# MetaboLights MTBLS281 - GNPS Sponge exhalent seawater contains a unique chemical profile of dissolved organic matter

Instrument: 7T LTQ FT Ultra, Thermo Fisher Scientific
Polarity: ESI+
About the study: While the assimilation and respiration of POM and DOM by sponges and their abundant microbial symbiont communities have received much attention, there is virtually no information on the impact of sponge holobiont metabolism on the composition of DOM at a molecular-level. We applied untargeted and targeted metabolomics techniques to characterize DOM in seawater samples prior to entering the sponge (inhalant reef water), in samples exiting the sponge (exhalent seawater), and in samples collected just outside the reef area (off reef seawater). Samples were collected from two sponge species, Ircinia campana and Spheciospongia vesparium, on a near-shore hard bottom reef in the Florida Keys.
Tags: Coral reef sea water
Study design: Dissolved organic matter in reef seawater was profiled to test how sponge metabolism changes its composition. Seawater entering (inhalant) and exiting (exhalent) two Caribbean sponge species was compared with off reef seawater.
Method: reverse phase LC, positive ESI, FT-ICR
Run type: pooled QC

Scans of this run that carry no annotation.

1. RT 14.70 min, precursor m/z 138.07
55.9457(8), 81.0833(1), 81.9096(4), 93.0152(10), 93.9308(17), 95.9918(73), 109.8873(64), 111.0424(2)
115.0833(2), 119.9865(100), 120.9407(11), 123.0833(1)

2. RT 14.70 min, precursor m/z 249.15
119.0877(2), 123.0768(2), 137.1481(2), 145.0563(3), 161.0166(3), 163.1296(2), 172.8960(3), 175.0997(5)
185.1535(4), 187.0664(4), 189.1355(6), 190.9367(3), 192.9478(5), 203.0881(15), 205.1141(4), 207.0350(10)
213.1393(7), 217.1077(3), 219.0390(2), 221.1223(5), 231.0059(100), 231.9079(3)

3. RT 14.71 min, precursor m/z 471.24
326.2142(3), 343.0287(3), 351.0690(3), 355.3398(3), 364.6759(3), 389.1943(6), 407.1327(9), 408.1814(3)
409.2886(3), 411.2802(3), 417.4594(3), 425.1335(19), 426.0686(5), 427.1970(13), 428.1581(3), 430.1583(2)
434.1251(4), 435.0360(24), 443.1628(4), 452.3101(19), 453.1585(100), 454.2776(13)

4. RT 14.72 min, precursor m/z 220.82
121.0271(4), 133.0706(6), 137.0258(8), 159.0875(4), 159.9572(5), 161.0164(13), 163.0782(5), 164.1760(5)
164.9777(23), 174.0470(5), 175.0366(20), 175.8790(8), 177.0453(15), 178.0772(10), 179.1068(10), 185.0275(7)
191.9841(6), 193.0677(19), 199.8770(4), 202.0491(60), 203.0166(100), 204.0007(5)

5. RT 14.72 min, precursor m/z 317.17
186.9913(2), 189.0032(2), 201.0156(2), 229.0761(3), 239.1919(3), 241.1777(3), 243.0315(3), 247.1693(2)
253.0370(6), 255.0886(3), 257.1669(10), 259.0701(2), 271.0258(19), 272.2033(3), 273.2262(9), 275.0916(5)
281.1923(14), 285.1026(4), 289.1074(9), 299.0076(100), 300.0252(8), 307.6947(2)

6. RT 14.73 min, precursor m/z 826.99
391.4803(15), 395.4266(11), 453.0995(10), 478.2036(11), 556.1037(11), 637.6774(14), 665.0266(11), 673.1811(14)
720.6055(20), 728.4916(15), 755.2384(20), 765.4097(10), 778.1017(11), 782.2072(23), 783.2032(27), 789.6160(15)
790.2761(42), 790.8412(28), 791.5518(13), 807.6885(16), 808.2162(84), 809.1418(100)

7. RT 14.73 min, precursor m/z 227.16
100.0539(5), 139.1684(2), 143.1375(3), 148.9843(3), 155.0617(4), 166.9544(10), 168.0789(9), 169.0553(5)
171.0602(4), 177.1327(3), 178.0598(2), 181.0950(10), 182.1781(3), 183.0439(6), 185.1568(10), 191.1648(11)
192.0723(2), 195.1932(7), 199.0244(21), 209.0357(100), 210.0115(6), 212.2520(6)

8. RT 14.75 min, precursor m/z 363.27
174.1156(28), 217.0065(1), 230.0998(100), 235.0975(2), 245.2111(1), 256.9276(1), 260.2437(1), 289.0067(1)
299.1569(3), 301.0830(1), 303.1234(3), 309.2041(1), 317.1881(8), 318.0387(1), 319.2405(2), 327.0797(10)
328.0844(1), 335.1143(2), 336.0573(1), 344.3312(3), 345.0813(52), 346.0333(5)

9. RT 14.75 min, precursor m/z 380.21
115.9963(9), 118.9115(8), 160.9625(4), 172.1274(2), 190.1196(13), 220.0151(5), 233.1671(3), 234.0629(24)
276.1527(100), 294.1656(6), 301.1110(2), 302.1744(3), 317.1111(7), 320.0878(3), 334.0795(8), 335.0472(12)
338.0930(73), 344.1040(7), 345.0483(10), 351.9596(3), 362.0427(52), 362.9765(40)

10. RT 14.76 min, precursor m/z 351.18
224.0213(1), 235.1933(1), 243.1155(2), 245.1997(3), 249.0497(2), 259.0428(2), 269.0714(2), 273.1092(4)
287.1733(5), 289.0186(4), 291.1616(4), 297.2086(2), 305.0620(16), 306.1906(5), 307.1015(4), 309.1626(3)
315.2432(17), 318.9020(2), 323.1297(4), 332.1867(3), 333.0536(100), 334.0114(11)

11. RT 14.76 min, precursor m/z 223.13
98.9554(3), 109.1079(4), 120.9437(5), 125.0301(8), 126.9910(3), 138.9475(3), 145.0152(4), 149.1541(4)
151.0941(2), 159.1172(4), 161.1412(3), 163.0022(15), 164.9671(9), 167.0569(4), 177.0652(19), 179.0852(4)
181.0870(10), 181.9082(2), 187.2268(9), 192.0977(3), 195.0256(7), 205.0845(100)

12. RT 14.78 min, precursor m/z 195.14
72.9633(3), 88.9533(4), 100.9743(2), 120.9151(9), 122.9328(4), 133.0961(4), 134.9326(19), 136.9163(11)
138.0954(5), 139.0443(2), 149.0200(10), 150.9331(5), 153.0347(16), 153.9844(4), 159.2080(7), 163.1494(4)
165.0744(2), 167.0228(6), 174.0335(2), 177.0621(100), 178.0792(5), 180.0777(2)

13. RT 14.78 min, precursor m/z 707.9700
391.4102(7), 430.3216(6), 464.1574(19), 537.2803(6), 602.7274(7), 608.4727(7), 628.0087(6), 643.9895(8)
644.5531(7), 645.1487(12), 649.1472(10), 653.0148(7), 654.3461(12), 661.2319(9), 662.2484(8), 662.8058(11)
663.3784(29), 663.9868(18), 671.2883(21), 672.1369(24), 689.1532(100), 690.1642(97)

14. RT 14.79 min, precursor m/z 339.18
225.1286(3), 228.0796(2), 234.9742(2), 241.1510(2), 251.1545(2), 253.0946(2), 261.1245(2), 265.1730(3)
275.0837(3), 277.2790(4), 279.2453(7), 281.0696(4), 283.1700(2), 289.0237(2), 293.1366(11), 295.1227(11)
303.1613(14), 304.2201(3), 309.2020(2), 311.0563(8), 321.1161(100), 322.0815(11)

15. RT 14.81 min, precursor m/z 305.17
161.1382(3), 189.0890(3), 199.1604(3), 203.0056(4), 207.1427(6), 217.1297(3), 227.1138(4), 231.0961(5)
241.0190(4), 243.1531(3), 245.1653(10), 247.2322(5), 249.1223(4), 251.1526(4), 259.0818(18), 261.1909(5)
263.1037(7), 269.1026(13), 277.1327(6), 286.2507(3), 287.0646(100), 288.1317(3)

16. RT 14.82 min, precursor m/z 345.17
203.0964(2), 213.0288(2), 217.1955(5), 230.9317(2), 245.0981(2), 248.9937(2), 271.2339(5), 272.9996(2)
281.1950(4), 283.1161(4), 285.1756(6), 299.1191(15), 300.1178(3), 301.1394(6), 303.2546(3), 309.1306(16)
313.0796(3), 315.2097(2), 317.1566(4), 325.1345(2), 327.0337(100), 328.0350(5)

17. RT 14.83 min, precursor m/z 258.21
146.0393(6), 180.9570(5), 187.1443(9), 188.0473(7), 195.0287(9), 198.1768(7), 199.0681(6), 201.9032(16)
212.0141(17), 213.0394(45), 214.1402(14), 215.1426(5), 216.0247(15), 216.9671(7), 222.1488(13), 222.9715(6)
226.1103(5), 230.1865(22), 231.1265(10), 240.0651(92), 241.0524(100), 244.2007(5)

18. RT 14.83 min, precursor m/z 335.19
207.0940(5), 217.1189(3), 241.0932(2), 247.2610(2), 255.0721(2), 257.1821(5), 259.1086(2), 261.2780(2)
271.2297(9), 273.2066(4), 275.1731(5), 279.1752(3), 281.1622(2), 289.1033(17), 290.2164(6), 291.0593(2)
293.1085(2), 299.0379(18), 305.1553(2), 307.1810(4), 317.0450(100), 318.2674(6)

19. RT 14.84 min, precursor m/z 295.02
130.9778(4), 149.0663(6), 167.0358(8), 220.1237(7), 221.1025(9), 231.2668(6), 233.1976(3), 234.1999(4)
235.1272(12), 237.0610(7), 241.1771(4), 248.0738(3), 248.9912(18), 250.1345(4), 251.0737(4), 252.1714(3)
257.9153(3), 259.1655(11), 266.9633(10), 276.1350(30), 277.1300(100), 278.0659(4)

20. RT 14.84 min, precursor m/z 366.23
210.0498(3), 218.9909(3), 286.2242(3), 287.0743(6), 290.1304(3), 302.2310(5), 303.1352(9), 304.1389(4)
304.9903(3), 306.2226(3), 313.1801(3), 319.1848(3), 320.1384(8), 321.0478(23), 322.2062(5), 330.1837(10)
331.0177(20), 334.1669(4), 338.2415(9), 347.1799(7), 348.0698(88), 349.0946(100)

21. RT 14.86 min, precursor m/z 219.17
121.1139(2), 133.0257(1), 145.0879(1), 146.9999(1), 159.0774(2), 161.1027(2), 173.0894(4), 175.0399(3)
176.0516(3), 177.0735(3), 185.0503(1), 191.1065(3), 201.0126(13), 202.1212(2), 203.1177(100), 203.9943(1)

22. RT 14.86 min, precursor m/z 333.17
138.0459(5), 173.0470(2), 204.9700(3), 219.0013(3), 241.1420(4), 243.1175(2), 247.2112(2), 253.0499(2)
257.0366(2), 259.1405(3), 269.1002(7), 273.1872(10), 275.0580(2), 279.0992(3), 287.1504(16), 289.0504(5)
291.1286(4), 297.0893(16), 303.0033(2), 305.1408(6), 315.1335(100), 316.0607(4)

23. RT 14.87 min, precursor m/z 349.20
249.0461(3), 253.2294(3), 267.2325(2), 271.2042(3), 275.0054(3), 276.9626(3), 285.1192(9), 287.1322(4)
289.0731(6), 293.2229(3), 295.0696(2), 303.0830(21), 304.0498(5), 305.0209(4), 313.0508(22), 314.1910(2)
317.0667(4), 321.1930(5), 330.1350(3), 331.1137(100), 331.8019(5), 332.3582(2)

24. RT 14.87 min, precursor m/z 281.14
156.0925(2), 179.0860(3), 181.0213(3), 194.9350(3), 201.0300(2), 205.1611(2), 217.0751(3), 219.1561(2)
221.0259(7), 222.0622(2), 223.2068(3), 225.1143(3), 235.1317(14), 237.0590(4), 239.1378(5), 245.0634(16)
249.0628(3), 251.0242(3), 253.0935(8), 262.0150(4), 263.0493(100), 264.1815(5)

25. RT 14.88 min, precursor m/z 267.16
155.1033(3), 161.1120(2), 180.9485(2), 183.0837(4), 185.0846(17), 189.0789(7), 190.8422(2), 192.9557(2)
195.0594(2), 203.1266(12), 205.0861(2), 207.0357(10), 209.1543(13), 210.9976(5), 221.0375(10), 223.0641(3)
224.9700(5), 230.9716(14), 235.1822(1), 239.1613(4), 249.1233(100), 250.1085(2)

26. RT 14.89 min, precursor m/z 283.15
123.0368(3), 135.1116(1), 169.0531(1), 181.1458(2), 199.1798(1), 201.0975(2), 209.0692(2), 211.0798(2)
221.1048(2), 223.0400(12), 225.1622(8), 226.9902(1), 235.1580(1), 237.0836(6), 239.1104(2), 240.9313(3)
247.0679(13), 251.0136(2), 255.2382(4), 264.1897(1), 265.0843(100), 266.0746(5)

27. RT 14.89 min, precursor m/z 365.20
223.1834(2), 231.1580(3), 265.1286(2), 283.1400(3), 287.2479(3), 291.1516(2), 301.1564(6), 303.1329(2)
305.1334(5), 307.2109(2), 311.1118(2), 318.2847(2), 319.1546(13), 320.1198(6), 321.2310(5), 323.2334(3)
329.1152(16), 333.0597(2), 335.2571(3), 346.2414(8), 347.1036(100), 348.1865(10)

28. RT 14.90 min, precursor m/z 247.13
121.0011(2), 145.0184(2), 159.1653(8), 163.1032(6), 173.1412(4), 175.0415(3), 177.0632(4), 183.0032(3)
185.0707(5), 187.0178(9), 189.0343(5), 201.0128(20), 202.0402(4), 203.0304(4), 204.1221(4), 205.0073(9)
211.1477(7), 214.9940(3), 217.2521(2), 219.0498(12), 229.0804(100), 230.0928(4)

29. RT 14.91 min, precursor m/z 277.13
161.1927(3), 173.1218(3), 184.9974(3), 187.1010(3), 189.0145(4), 202.9453(63), 204.1603(2), 205.0699(3)
213.1483(3), 215.1819(4), 217.0976(11), 219.1641(4), 221.0747(5), 230.7421(23), 233.1462(4), 235.1665(16)
241.0477(9), 241.9634(2), 249.1369(5), 258.1872(3), 259.0827(100), 260.0901(27)

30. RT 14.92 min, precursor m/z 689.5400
419.2330(3), 448.2961(5), 461.2059(5), 471.2787(4), 478.3654(3), 544.1898(4), 560.9995(4), 562.1225(4)
599.1709(3), 608.8488(3), 625.3933(10), 627.0104(3), 642.9767(5), 645.0737(8), 649.1858(4), 653.0598(13)
653.9105(12), 657.2421(4), 661.8897(4), 671.1647(100), 672.1319(34), 673.8269(3)

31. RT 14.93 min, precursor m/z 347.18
214.1654(3), 219.0580(2), 249.1508(3), 269.0457(2), 273.1730(4), 275.3153(2), 283.2281(8), 284.1062(2)
285.0834(3), 287.1589(4), 289.1923(2), 290.9254(4), 301.1125(15), 303.2719(7), 305.2168(2), 311.1277(14)
315.0806(2), 316.9519(3), 319.1267(6), 328.2899(4), 329.0757(100), 330.0460(7)

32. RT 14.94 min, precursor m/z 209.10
107.1234(1), 121.0543(2), 123.1088(1), 125.1281(1), 135.0429(1), 136.9958(2), 148.9317(100), 151.0360(2)
152.9184(2), 157.0880(4), 157.9801(16), 162.9957(49), 164.1741(2), 165.0567(2), 167.0147(5), 177.0067(2)
181.0634(4), 190.2099(1), 191.0362(67), 192.0101(2), 194.0872(1)

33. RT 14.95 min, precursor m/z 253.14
107.0297(2), 124.9678(4), 142.9763(2), 165.0109(2), 167.1711(2), 179.1401(3), 181.1156(2), 189.0179(6)
191.0185(4), 192.9692(6), 195.2198(3), 197.1149(6), 207.0491(23), 209.1162(6), 210.1520(2), 211.0235(5)
217.1301(10), 221.0437(3), 223.0734(2), 225.1159(6), 235.0645(100), 236.2172(5)

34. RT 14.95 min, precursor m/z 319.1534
177.0195(2), 191.0670(6), 209.2533(2), 215.1357(3), 217.1407(2), 219.0314(2), 231.0024(2), 237.0079(2)
241.1522(2), 243.2349(2), 245.0984(5), 255.0515(7), 259.1934(7), 261.0760(5), 265.1970(2), 273.0676(18)
275.1228(5), 277.1073(4), 283.0341(19), 287.2103(2), 291.1735(4), 301.0647(100)

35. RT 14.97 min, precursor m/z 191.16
59.0051(20), 97.0778(7), 100.8784(4), 110.9629(4), 114.8571(99), 116.9561(5), 123.0791(3), 130.9747(5)
133.0358(4), 135.0001(8), 145.0892(5), 147.0279(4), 149.0577(26), 149.8522(50), 158.1626(3), 158.9854(5)
161.1455(6), 162.0731(5), 163.0919(29), 173.0319(100), 174.0851(5), 175.1303(3)

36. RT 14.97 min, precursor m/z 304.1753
133.0486(3), 161.0102(3), 193.2229(4), 203.0948(5), 215.1733(3), 216.0396(4), 229.1451(3), 230.1296(4)
241.1500(3), 244.1367(6), 245.2071(3), 247.9384(3), 258.1740(13), 260.1734(4), 261.1317(5), 261.9025(4)
268.1797(8), 273.9639(4), 276.3064(6), 285.1334(15), 286.1453(100), 287.1691(29)

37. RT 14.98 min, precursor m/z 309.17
163.1452(3), 181.0883(3), 199.0338(3), 206.9370(3), 227.2301(3), 231.2837(4), 239.1701(3), 245.1900(4)
247.1478(2), 249.1518(5), 251.0145(3), 253.0992(3), 262.1479(3), 263.0999(17), 265.1818(7), 273.0456(12)
276.9473(3), 279.0683(3), 281.1188(7), 290.1529(3), 291.0776(100), 291.7928(4)

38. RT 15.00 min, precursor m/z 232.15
174.1902(3), 186.0611(4), 188.2279(1), 189.9488(3), 201.1366(2), 203.9841(5), 214.1008(17), 215.0692(100)

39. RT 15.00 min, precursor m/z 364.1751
132.9797(8), 139.9729(3), 161.0779(20), 167.9841(31), 179.0462(100), 185.9337(20), 230.1783(3), 290.1525(3)
300.1527(4), 301.0874(4), 302.0176(3), 318.1432(10), 319.1238(11), 320.3048(3), 321.1898(3), 327.1136(3)
328.1018(6), 329.0666(4), 336.0207(3), 345.1541(23), 346.1167(71), 347.0959(49)

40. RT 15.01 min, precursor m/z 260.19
156.0209(26), 161.9792(4), 176.1354(5), 188.9899(11), 196.1532(4), 199.1110(4), 200.2084(4), 201.1092(6)
204.1332(5), 214.1317(17), 215.1371(11), 215.9633(10), 217.0877(6), 218.0076(28), 219.0447(13), 228.0496(10)
232.0654(16), 239.2221(5), 241.1553(8), 242.0780(100), 243.0068(24), 244.9711(7)

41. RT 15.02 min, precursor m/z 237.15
137.0349(5), 149.0423(8), 152.8977(5), 159.1743(12), 160.9554(3), 162.9997(8), 166.9893(8), 173.1149(13)
175.0845(6), 177.0228(20), 179.0751(4), 181.0927(7), 191.1119(30), 193.0856(4), 195.2073(7), 201.1615(11)
204.9841(2), 207.2363(2), 209.1388(10), 218.9641(100), 220.2467(4), 222.0186(3)

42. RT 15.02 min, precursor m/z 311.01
119.0265(3), 146.9680(8), 164.9978(8), 187.0188(6), 197.2040(3), 198.9759(4), 205.2331(3), 209.1716(4)
225.1578(2), 237.0083(3), 238.8818(3), 251.2476(5), 253.0626(4), 255.2615(2), 265.1049(16), 267.1442(4)
269.1122(4), 275.0703(14), 283.2957(6), 292.1734(10), 293.0594(100), 294.0658(6)

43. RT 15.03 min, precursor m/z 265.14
121.0188(2), 145.0526(2), 159.0757(3), 161.1406(3), 163.1265(2), 172.9842(4), 175.0340(2), 187.1734(6)
189.0528(4), 190.8871(3), 201.0927(7), 203.2594(3), 205.1400(12), 207.1575(3), 209.1115(4), 219.0782(22)
221.0818(4), 223.0950(7), 229.0296(14), 237.0597(7), 247.1122(100), 248.1091(6)

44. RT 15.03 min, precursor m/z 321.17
189.1304(2), 202.9360(3), 217.0840(2), 218.9665(4), 229.0408(3), 233.2164(2), 234.9798(3), 243.0592(3)
245.1283(2), 247.1631(4), 257.0891(9), 259.0721(5), 261.2297(7), 267.2094(5), 275.1504(15), 277.1619(3)
279.1648(3), 285.1520(18), 289.0825(4), 293.1176(5), 303.0207(100), 304.1076(3)

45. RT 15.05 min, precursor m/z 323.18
163.1155(3), 205.1910(2), 230.9406(2), 233.2107(2), 235.1765(3), 239.1680(4), 241.2918(3), 249.0064(4)
259.1786(5), 263.0446(12), 265.1111(6), 269.2234(3), 277.0847(16), 278.0185(4), 279.0542(3), 281.1057(2)
287.1444(21), 291.1729(3), 294.8152(4), 295.3295(2), 305.1198(100), 306.0989(8)

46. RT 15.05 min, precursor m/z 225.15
108.9409(3), 118.9805(2), 125.0380(4), 128.0245(3), 133.1274(2), 146.9139(3), 148.9546(3), 165.0645(12)
165.9834(4), 167.1650(6), 168.9626(6), 179.1641(9), 181.1864(9), 183.0524(8), 184.0335(4), 189.0378(11)
193.1340(2), 195.2381(5), 197.0330(8), 207.0822(100), 207.9937(4), 210.2126(3)

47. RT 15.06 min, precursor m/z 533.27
254.9419(2), 342.1081(2), 434.5237(2), 450.9983(4), 459.2292(3), 469.1295(5), 473.1999(4), 475.1851(2)
479.1707(4), 487.1675(12), 488.0063(3), 489.2709(4), 490.1794(2), 496.1755(2), 497.1968(35), 498.0491(2)
502.1218(3), 505.2821(4), 511.2420(2), 514.3203(7), 515.1405(100), 516.0986(14)

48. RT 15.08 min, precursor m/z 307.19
150.9619(3), 178.9402(2), 189.0820(4), 191.0441(3), 207.0955(9), 219.1037(3), 229.1147(4), 233.1419(4)
243.0514(6), 245.1967(2), 247.2344(10), 249.2389(6), 251.2323(3), 261.0034(15), 261.9120(2), 263.0070(4)
265.0767(4), 271.1316(19), 275.0713(3), 279.1220(7), 289.1150(100), 290.2339(6)

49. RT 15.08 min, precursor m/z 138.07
56.0000(1), 80.0000(2), 81.8927(8), 94.0000(1), 94.9929(8), 96.0093(100), 107.1258(6), 109.9881(47)
110.9499(15), 119.9537(48), 121.0915(56)

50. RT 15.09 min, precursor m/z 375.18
231.2298(2), 269.1163(4), 271.0665(2), 295.2444(2), 301.3463(3), 311.0788(5), 313.1301(8), 315.1919(7)
317.2584(2), 319.1741(3), 328.0704(2), 329.0931(19), 330.1381(5), 331.2084(4), 333.3542(3), 339.1008(14)
340.0446(3), 343.1664(2), 347.1040(4), 356.1840(10), 357.0518(100), 358.0518(7)

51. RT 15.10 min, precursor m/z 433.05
131.1324(4), 183.1927(6), 197.1862(3), 225.0680(3), 243.1338(9), 244.1307(9), 351.3461(3), 368.1072(3)
369.1357(9), 370.0241(4), 371.0220(59), 373.1974(6), 386.0848(5), 387.1050(14), 388.1135(3), 389.2832(5)
396.3460(13), 397.1042(35), 405.1052(3), 414.1632(35), 415.0827(100), 415.9892(10)

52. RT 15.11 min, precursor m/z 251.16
121.0675(2), 163.0560(3), 165.0545(2), 175.1174(3), 176.9575(3), 178.9378(2), 180.8608(2), 187.0050(6)
191.1119(7), 193.1022(4), 205.0808(17), 206.1389(2), 207.1933(5), 209.0447(5), 215.0103(8), 219.1589(3)
221.1046(2), 223.1246(7), 230.0622(2), 233.0637(100), 234.0990(2), 236.1249(2)

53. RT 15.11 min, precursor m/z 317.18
191.0268(2), 206.9982(3), 215.2596(4), 217.2442(3), 225.0087(3), 229.2181(4), 233.1319(3), 239.0138(3)
243.0573(3), 253.0878(5), 255.0160(2), 257.1432(9), 259.1500(4), 261.2383(4), 271.1057(16), 271.9744(3)
273.0706(8), 274.9864(8), 281.0574(12), 289.0689(4), 299.0958(100), 300.2209(2)

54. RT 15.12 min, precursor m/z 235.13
122.9231(2), 137.0738(2), 146.8851(2), 159.0675(4), 160.9574(3), 162.8882(2), 165.1444(3), 171.2119(3)
173.0306(6), 175.0472(17), 177.0549(3), 179.0393(28), 189.0459(26), 191.0231(5), 193.0775(12), 199.0533(6)
203.0988(2), 207.0442(13), 214.1010(2), 217.1083(100), 218.1312(2), 220.0356(2)

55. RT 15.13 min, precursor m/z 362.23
197.1541(6), 211.0387(6), 215.2599(7), 225.2180(5), 239.1753(6), 246.1450(5), 283.3441(4), 285.2738(7)
298.2151(12), 299.1632(4), 300.1733(8), 302.0286(14), 308.1627(9), 316.0807(19), 317.1443(28), 318.2526(6)
319.1891(12), 326.2011(21), 327.0755(20), 343.1653(15), 344.0969(100), 345.0401(57)

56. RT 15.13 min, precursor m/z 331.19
186.9801(2), 203.1630(5), 211.1080(3), 217.1228(4), 225.0446(4), 231.2840(3), 239.0204(3), 241.2144(2)
252.9983(3), 257.1357(5), 267.2073(3), 269.1243(4), 271.1162(12), 275.1870(3), 285.1017(16), 286.1801(2)
287.0587(6), 289.1074(2), 295.0942(19), 303.0336(6), 313.1390(100), 314.0071(4)

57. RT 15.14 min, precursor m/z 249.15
149.0910(3), 161.1556(5), 163.2118(2), 165.0007(3), 167.0378(2), 175.1372(3), 177.1517(2), 185.0996(5)
187.0702(5), 189.0965(12), 191.1100(2), 193.1009(9), 203.0430(16), 204.1295(2), 205.0352(6), 207.0111(7)
213.0640(7), 217.0158(2), 220.9929(7), 231.0437(100), 232.1042(3), 234.1496(2)

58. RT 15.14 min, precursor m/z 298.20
101.9823(4), 110.9956(4), 139.0715(14), 142.0111(15), 160.0738(4), 210.1361(2), 220.1829(1), 227.1367(3)
235.2120(2), 238.1644(5), 239.2378(2), 245.0992(1), 252.1716(69), 253.1740(7), 256.8908(3), 262.1764(6)
263.2409(5), 265.9297(3), 268.0957(1), 270.1517(100), 280.0594(39), 281.1403(31)

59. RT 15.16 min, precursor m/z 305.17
177.1565(3), 187.1209(3), 205.1100(15), 207.2605(2), 217.1708(2), 219.0402(3), 221.0595(2), 231.0303(4)
241.1520(6), 243.1291(3), 245.1721(11), 247.1127(5), 251.1303(3), 259.1100(16), 260.0455(4), 261.1502(4)
269.1114(14), 272.9785(3), 277.0500(7), 286.2204(3), 287.1115(100), 288.2437(4)

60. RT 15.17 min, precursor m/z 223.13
116.9763(4), 120.9528(3), 139.0357(6), 148.9469(15), 151.0167(4), 159.1544(4), 161.0751(3), 162.1670(3)
163.0568(21), 164.9618(55), 166.0508(2), 167.0046(18), 177.1635(29), 179.0595(6), 180.1827(2), 181.0404(9)
187.1274(5), 191.1915(3), 194.0965(3), 195.0479(12), 205.0637(100), 208.1867(2)

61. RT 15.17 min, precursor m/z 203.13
108.9830(3), 119.1064(5), 120.9915(3), 142.9472(3), 145.0309(3), 147.0394(4), 157.0532(5), 159.0783(11)
160.0548(2), 161.0510(19), 162.0401(1), 167.2002(1), 174.1555(4), 175.0232(27), 185.0472(100), 185.9330(3)
188.0447(1)

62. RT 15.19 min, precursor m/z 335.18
207.0014(2), 229.0921(2), 235.0796(9), 240.9646(2), 243.1102(2), 247.0527(3), 253.0553(3), 255.2796(4)
257.1292(3), 271.1404(11), 273.1949(4), 275.1286(6), 277.0273(3), 281.0962(2), 289.1225(15), 291.1183(4)
293.0799(2), 299.1255(15), 303.1439(5), 307.2079(2), 317.1085(100), 318.0848(8)

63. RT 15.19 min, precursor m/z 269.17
134.9770(5), 141.0241(5), 152.9266(18), 155.0134(3), 173.1024(8), 181.1527(4), 191.0867(6), 192.9512(3)
195.1547(3), 197.0697(3), 199.0480(5), 201.0534(9), 209.1086(6), 213.2163(4), 219.0871(4), 223.0430(12)
225.0760(4), 227.0886(7), 233.0358(19), 241.0912(7), 251.0974(100), 252.0284(4)
